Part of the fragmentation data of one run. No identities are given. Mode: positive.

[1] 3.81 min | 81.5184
dominant [33-100%]:
79.015

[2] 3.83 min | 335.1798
dominant [33-100%]:
335.182
intermediate [8-33%]:
131.085
minor [0-8%]:
94.074,138.068,156.085,175.067,197.092,216.095,226.097,237.125,247.090,255.160,258.074,273.116,279.095,299.194,325.179,328.904

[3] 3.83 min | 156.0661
dominant [33-100%]:
83.082,95.083,97.992,101.060,109.099,110.103,115.051,119.086,137.098,139.106,144.048,145.039,147.062,154.021
intermediate [8-33%]:
85.024,96.089,99.038,99.077

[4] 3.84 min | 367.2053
dominant [33-100%]:
195.100,367.209
intermediate [8-33%]:
105.067,159.066,161.080,173.113,182.064,211.067,231.150,238.116,247.090,252.143,282.079,283.106,285.089,307.168,349.115,365.053

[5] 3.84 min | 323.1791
dominant [33-100%]:
323.181
intermediate [8-33%]:
91.051,110.066,144.082,162.131,165.091,166.937,175.104,189.091,277.177,287.159,289.187,295.085,303.187,305.193,306.209,312.979,321.163

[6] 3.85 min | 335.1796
dominant [33-100%]:
335.182
intermediate [8-33%]:
317.122,333.168
minor [0-8%]:
101.116,109.068,174.079,184.173,207.101,208.085,219.061,228.065,253.187,266.168,269.135,301.288,314.135,321.083,325.187

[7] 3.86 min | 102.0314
dominant [33-100%]:
79.016,88.022
intermediate [8-33%]:
82.016,84.958,90.998,91.023,97.028
minor [0-8%]:
87.004,87.907,88.047,90.892,91.929

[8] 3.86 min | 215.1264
dominant [33-100%]:
105.072,123.077,124.032,133.102,151.044,151.112,163.039,163.085,186.058,197.120
intermediate [8-33%]:
107.088,109.101,126.988,151.072,169.118,192.003,197.152,198.107

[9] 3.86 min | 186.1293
dominant [33-100%]:
79.952,84.956,99.065,120.972,142.992,145.100,154.993,156.056,158.988,161.971,162.978,163.112,163.965,167.102,174.081,181.129,181.984,186.132

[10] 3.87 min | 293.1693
dominant [33-100%]:
114.970,120.094,127.038,127.108,191.207,193.111,211.055,211.944,229.191,235.131,239.109,241.073,263.125,266.107,275.179,277.185,282.123,286.135

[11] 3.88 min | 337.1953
dominant [33-100%]:
337.197
intermediate [8-33%]:
166.108,204.059,224.032,253.159,255.056,261.156,290.179,297.067,318.159,319.188,320.181,327.153,335.184,335.218
minor [0-8%]:
166.082,168.110,250.055

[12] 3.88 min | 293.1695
dominant [33-100%]:
127.111,193.073,291.160,293.173
intermediate [8-33%]:
127.042,135.115,161.088,189.089,211.136,226.023,239.094,240.024,247.078,259.083,262.135,273.136,274.133,275.142

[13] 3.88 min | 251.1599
dominant [33-100%]:
251.162
intermediate [8-33%]:
99.077,117.092,127.109,133.098,149.079,163.143,168.939,169.123,181.067,193.089,193.119,203.057,209.117,225.046,225.180,243.052
minor [0-8%]:
153.025

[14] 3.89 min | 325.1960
dominant [33-100%]:
93.070,95.085,137.135,146.057,165.119,179.074,197.080,201.077,229.164,281.117,285.284,291.105,292.105,309.066,314.132,319.047,323.148,323.183

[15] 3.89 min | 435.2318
dominant [33-100%]:
83.048,127.159,144.075,168.112,223.133,235.119,287.163,391.156,415.142,419.232,420.210,425.769,426.036,427.171,433.232,435.234
intermediate [8-33%]:
99.046,290.128

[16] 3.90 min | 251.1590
dominant [33-100%]:
251.162
intermediate [8-33%]:
114.088,127.112,160.047,247.053
minor [0-8%]:
151.106,158.011,179.064,184.153,189.123,195.096,209.079,222.091,230.120,233.155,234.142,235.095,239.118

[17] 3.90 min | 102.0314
dominant [33-100%]:
79.017,88.021,97.029,100.034
intermediate [8-33%]:
82.024,84.954,90.015,91.021,99.071
minor [0-8%]:
95.878,99.022

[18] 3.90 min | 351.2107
dominant [33-100%]:
349.199,351.212
intermediate [8-33%]:
109.066,113.051,189.089,212.100,223.026,237.102,243.167,291.133,304.072,305.142,307.165,311.081,315.735,322.129,333.158,349.168

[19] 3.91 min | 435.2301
dominant [33-100%]:
321.161,433.258,435.233
intermediate [8-33%]:
177.125,187.137,192.084,203.151,213.041,223.070,235.087,237.113,257.244,294.214,312.096,395.198,397.218,433.178,433.233

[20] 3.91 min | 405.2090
dominant [33-100%]:
95.087,157.085,175.093,185.049,210.033,217.106,218.115,231.120,254.119,283.143,337.054,339.122,350.236,387.209,388.215,389.218,403.202,405.211

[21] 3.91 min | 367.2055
dominant [33-100%]:
365.193,365.233,367.207
intermediate [8-33%]:
105.067,135.080,181.158,198.074,202.114,218.049,221.107,234.101,242.039,248.077,253.133,281.138,307.137,349.213,365.131

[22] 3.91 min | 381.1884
dominant [33-100%]:
150.099,171.124,175.141,222.016,230.080,251.123,267.111,277.180,284.122,307.022,308.230,327.186,361.238,364.236,379.171,379.211,379.245,381.190

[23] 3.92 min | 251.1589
dominant [33-100%]:
251.162
intermediate [8-33%]:
127.112
minor [0-8%]:
99.073,111.079,126.100,134.103,161.093,189.119,192.876,193.972,195.063,209.073,211.061,223.070,230.095,233.066,233.155,239.050

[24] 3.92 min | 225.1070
dominant [33-100%]:
225.105
intermediate [8-33%]:
109.097,140.998,142.971,149.101,166.100,181.085,181.120,184.080,185.098,195.093,206.091,207.133,209.160,214.096,215.093,223.082,223.133

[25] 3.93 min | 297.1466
dominant [33-100%]:
93.029,121.025,171.082,191.111,192.086,199.074,212.112,213.084,214.102,237.090,238.090,250.943,251.107,257.252,258.250,277.170,279.136,295.120

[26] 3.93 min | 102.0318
dominant [33-100%]:
79.017,88.022,91.026
intermediate [8-33%]:
84.960,92.024,97.025,100.028

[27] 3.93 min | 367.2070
dominant [33-100%]:
183.094,367.207
intermediate [8-33%]:
109.033,121.040,123.083,125.060,149.094,151.118,179.111,183.062,193.166,215.099,303.167,306.757,309.170,320.160,365.131,365.188

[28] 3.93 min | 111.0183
dominant [33-100%]:
79.016,87.004,88.004,88.022,95.089,99.943,100.012,102.039,107.014

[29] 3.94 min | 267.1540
dominant [33-100%]:
267.155
intermediate [8-33%]:
97.030,119.091,132.053,133.102,135.121,140.984,197.053,198.071,202.091,207.113,215.149,217.021,221.151,223.186,225.108,247.086,257.094

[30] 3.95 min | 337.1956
dominant [33-100%]:
337.199
intermediate [8-33%]:
335.182
minor [0-8%]:
76.036,161.063,167.070,171.033,191.116,194.130,210.194,223.130,233.072,265.072,273.096,287.210,291.152,292.155,303.070,335.208

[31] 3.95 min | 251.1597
dominant [33-100%]:
101.096,251.163
intermediate [8-33%]:
85.026,91.053,99.040,127.049,127.112,133.084,147.086,151.113,153.089,158.053,159.121,169.127,191.078,196.129,231.983,233.157

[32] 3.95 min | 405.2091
dominant [33-100%]:
95.089,143.070,171.102,201.062,213.110,217.104,227.127,228.133,231.122,244.100,340.185,387.198
intermediate [8-33%]:
125.094,175.101,214.111,225.109,243.108,249.131

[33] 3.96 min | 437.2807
dominant [33-100%]:
435.241,437.284
intermediate [8-33%]:
112.071,137.055,143.071,149.091,243.049,244.111,263.054,265.140,320.146,347.181,351.201,371.090,377.220,387.124,389.182,417.278

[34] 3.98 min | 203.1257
dominant [33-100%]:
139.041,203.126
intermediate [8-33%]:
97.061,109.097,133.057,133.974,148.061,157.122,160.049,160.947,170.074,174.084,183.976,184.076,185.111,186.949,193.097,200.065

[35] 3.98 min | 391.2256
dominant [33-100%]:
245.142,355.210,373.220,374.220
intermediate [8-33%]:
81.072,99.081,129.090,155.107,171.107,192.075,195.070,225.123,227.132,231.119,262.118,263.150,341.957,345.174

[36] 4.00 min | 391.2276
dominant [33-100%]:
129.090,245.138,277.136,355.216,373.223,374.225,389.198
intermediate [8-33%]:
79.079,112.075,123.087,172.102,173.103,217.121,220.932,271.187,275.064,318.180,321.661

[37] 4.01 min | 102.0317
dominant [33-100%]:
79.016,88.023
intermediate [8-33%]:
81.029,91.025,97.030,100.030

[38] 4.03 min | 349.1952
dominant [33-100%]:
349.198
intermediate [8-33%]:
91.051,115.074,158.968,196.065,215.023,233.106,235.125,250.099,255.243,265.143,287.095,292.077,296.776,301.091,304.193,330.140,347.140

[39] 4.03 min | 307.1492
dominant [33-100%]:
127.065,141.895,151.130,164.126,226.077,231.144,247.021,251.123,252.089,265.140,267.095,268.159,269.122,270.122,273.011,287.119,291.210,307.151

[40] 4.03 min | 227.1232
dominant [33-100%]:
125.134,182.086,188.058,204.079,208.108,227.125
intermediate [8-33%]:
110.072,139.060,163.960,167.105,172.070,177.080,179.981,181.125,186.055,209.155,209.197,217.068

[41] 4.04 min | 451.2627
dominant [33-100%]:
335.179,449.258,451.268
intermediate [8-33%]:
109.024,133.084,139.048,150.058,162.095,182.134,227.125,251.122,261.113,267.163,331.991,337.179,390.153,405.151,431.261

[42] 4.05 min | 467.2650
dominant [33-100%]:
166.085,168.077,251.118,293.129,333.200,450.253,461.968,465.233,465.261,465.277,467.267
intermediate [8-33%]:
123.114,147.060,265.124,265.168,275.127,355.673,450.288

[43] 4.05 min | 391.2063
dominant [33-100%]:
87.045,107.086,125.089,173.127,262.116,265.127,318.084,331.172,335.150,343.022,349.116,353.254,355.213,371.190,373.090,375.196,389.195,391.210

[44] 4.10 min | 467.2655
dominant [33-100%]:
97.037,102.067,151.115,177.116,210.113,217.088,255.176,265.138,298.186,319.199,321.275,343.111,353.128,353.191,417.102,449.266,465.250,465.280

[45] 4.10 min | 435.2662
dominant [33-100%]:
435.270
intermediate [8-33%]:
177.095,187.090,191.103,276.197,291.159,319.147,320.153,327.199,343.076,373.043,374.140,415.239,417.250,418.335,421.467,433.222,433.259

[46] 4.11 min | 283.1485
dominant [33-100%]:
100.122,109.074,115.072,137.060,164.103,201.161,203.145,205.098,221.156,223.138,249.147,255.093,265.182,267.166,267.196,268.152,272.120,274.156

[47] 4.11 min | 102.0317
dominant [33-100%]:
79.017,88.023,97.028
intermediate [8-33%]:
84.959,91.025,100.027
minor [0-8%]:
91.117

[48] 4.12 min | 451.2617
dominant [33-100%]:
449.263,451.266
intermediate [8-33%]:
177.085,179.109,196.098,209.076,210.018,232.124,255.058,257.151,261.115,261.162,267.119,276.167,406.305,408.208,435.245,449.202

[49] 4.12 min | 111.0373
dominant [33-100%]:
79.014,88.019,90.969,91.008,94.130,97.026,99.006,100.014,100.048,101.096
intermediate [8-33%]:
87.002,90.920,96.883,100.880,105.999

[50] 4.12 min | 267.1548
dominant [33-100%]:
267.155
intermediate [8-33%]:
91.049,95.050,140.118,149.065,151.074,165.132,167.068,174.057,189.086,208.105,221.149,223.135,226.963,237.094,246.139,249.141,251.199

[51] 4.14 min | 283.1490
dominant [33-100%]:
264.188,283.151
intermediate [8-33%]:
100.108,109.059,109.099,124.998,125.094,135.112,143.097,151.078,185.135,203.136,210.096,221.094,221.155,227.074,238.103,276.107

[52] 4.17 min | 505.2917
dominant [33-100%]:
505.297
intermediate [8-33%]:
167.112,261.107,265.138,267.154,268.160,389.246,447.288,503.280
minor [0-8%]:
102.061,161.062,210.165,223.103,266.171,373.187,422.158,469.240,489.255

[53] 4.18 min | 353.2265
dominant [33-100%]:
353.231
intermediate [8-33%]:
351.214
minor [0-8%]:
89.062,121.895,151.074,197.147,215.058,222.064,228.140,229.097,235.097,245.067,273.146,275.902,305.176,310.161,316.102,341.890

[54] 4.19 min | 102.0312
dominant [33-100%]:
79.017,88.021,97.027
intermediate [8-33%]:
84.960,90.929
minor [0-8%]:
99.955

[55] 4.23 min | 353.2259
dominant [33-100%]:
353.229
intermediate [8-33%]:
351.210
minor [0-8%]:
126.064,153.062,153.121,166.067,175.112,184.981,185.127,192.856,215.146,217.144,251.129,259.919,271.087,292.192,314.092,319.242

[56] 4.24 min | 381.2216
dominant [33-100%]:
121.101,123.079,151.110,171.121,181.058,193.155,195.079,199.058,215.093,241.169,249.074,262.183,263.160,307.154,361.216,379.215,379.235,379.693

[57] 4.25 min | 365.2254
dominant [33-100%]:
167.068,365.228
intermediate [8-33%]:
131.048,135.114,145.104,166.095,217.068,217.153,223.092,251.075,265.143,275.155,279.098,319.175,321.125,330.154,338.652,363.238

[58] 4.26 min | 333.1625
dominant [33-100%]:
177.084,198.070,259.172,293.128,333.162
intermediate [8-33%]:
97.063,137.054,196.067,249.183,253.094,269.141,274.163,275.122,281.170,291.118,296.195,314.257,331.214

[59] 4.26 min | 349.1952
dominant [33-100%]:
136.069,315.126,341.243,347.172,349.195
intermediate [8-33%]:
125.060,145.082,155.107,158.990,159.066,167.068,217.120,218.121,231.102,234.079,249.115,293.196,313.131

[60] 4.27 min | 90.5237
dominant [33-100%]:
79.017,88.022
intermediate [8-33%]:
79.462,80.166,87.827,88.520
minor [0-8%]:
88.185

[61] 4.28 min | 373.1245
dominant [33-100%]:
343.081,373.127
intermediate [8-33%]:
135.112,190.050,217.082,230.113,261.851,264.129,275.165,292.219,299.055,300.060,321.254,328.059,344.079,357.102,358.102,363.689

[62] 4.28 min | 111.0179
dominant [33-100%]:
79.017,88.022,95.030,97.024,99.008,100.015,100.031,111.019
intermediate [8-33%]:
82.028,97.951,101.080,107.013

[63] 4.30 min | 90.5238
dominant [33-100%]:
79.017,88.023
intermediate [8-33%]:
82.019,83.996,88.081
minor [0-8%]:
88.068

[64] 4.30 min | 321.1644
dominant [33-100%]:
321.164
intermediate [8-33%]:
160.114,183.059,192.070,193.050,228.233,237.103,245.051,247.162,257.189,261.101,275.159,276.928,284.158,299.157,300.063,311.087,319.185

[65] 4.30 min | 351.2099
dominant [33-100%]:
93.069,310.116,330.144,349.174,349.206,351.215
intermediate [8-33%]:
159.119,167.107,209.108,258.097,265.140,267.234,290.087,299.071,307.151,310.144,333.203,337.132

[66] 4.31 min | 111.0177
dominant [33-100%]:
79.012,88.023,97.028,98.012,99.993,100.011,102.035,108.048,109.020
intermediate [8-33%]:
88.002,88.998,109.070
minor [0-8%]:
100.068

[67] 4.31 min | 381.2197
dominant [33-100%]:
143.106,156.100,203.037,217.141,223.097,224.174,245.154,251.085,265.143,272.873,295.197,305.183,310.119,313.215,333.181,347.218,353.165,379.238

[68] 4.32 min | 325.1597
dominant [33-100%]:
325.162
intermediate [8-33%]:
95.083,127.074,139.111,188.064,199.055,216.122,219.173,223.064,235.131,283.257,289.064,290.138,293.160,299.116,305.110,305.145,309.205

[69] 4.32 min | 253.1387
dominant [33-100%]:
253.139
intermediate [8-33%]:
99.077,109.105,143.085,151.118,163.072,163.105,169.975,189.086,209.110,211.993,213.142,214.090,217.012,217.124,231.053,234.098,235.134

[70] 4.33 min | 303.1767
dominant [33-100%]:
107.045,111.043,129.053,139.110,153.044,157.122,169.099,196.129,217.077,225.030,226.178,240.227,251.092,251.167,267.156,285.158,286.178,290.145

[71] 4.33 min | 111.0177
dominant [33-100%]:
79.019,82.966,88.022,90.945,91.026,92.003,97.079,99.010,100.015
intermediate [8-33%]:
87.003

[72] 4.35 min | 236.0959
dominant [33-100%]:
97.102,125.094,155.110,161.133,166.036,171.106,173.066,192.053,205.098,209.047,217.138,227.052,236.095
intermediate [8-33%]:
107.083,119.095,189.037,208.090,231.056

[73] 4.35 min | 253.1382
dominant [33-100%]:
174.099,209.114,253.140
intermediate [8-33%]:
97.065,136.046,146.108,147.122,151.103,167.012,169.928,195.089,210.939,211.067,211.096,221.098,221.193,229.115,243.123

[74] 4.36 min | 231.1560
dominant [33-100%]:
111.080,117.073,121.099,141.128,149.133,150.068,157.047,173.072,177.135,185.090,188.126,199.075,212.108,213.014,213.143,214.151,218.075,231.160

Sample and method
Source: Homo sapiens
Mass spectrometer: maXis
Method: maXis Impact, ESI positive
Extract: ethanol-water (1:1)
Material: hand skin swab
Time: 4 months after first collection (Time2)
Data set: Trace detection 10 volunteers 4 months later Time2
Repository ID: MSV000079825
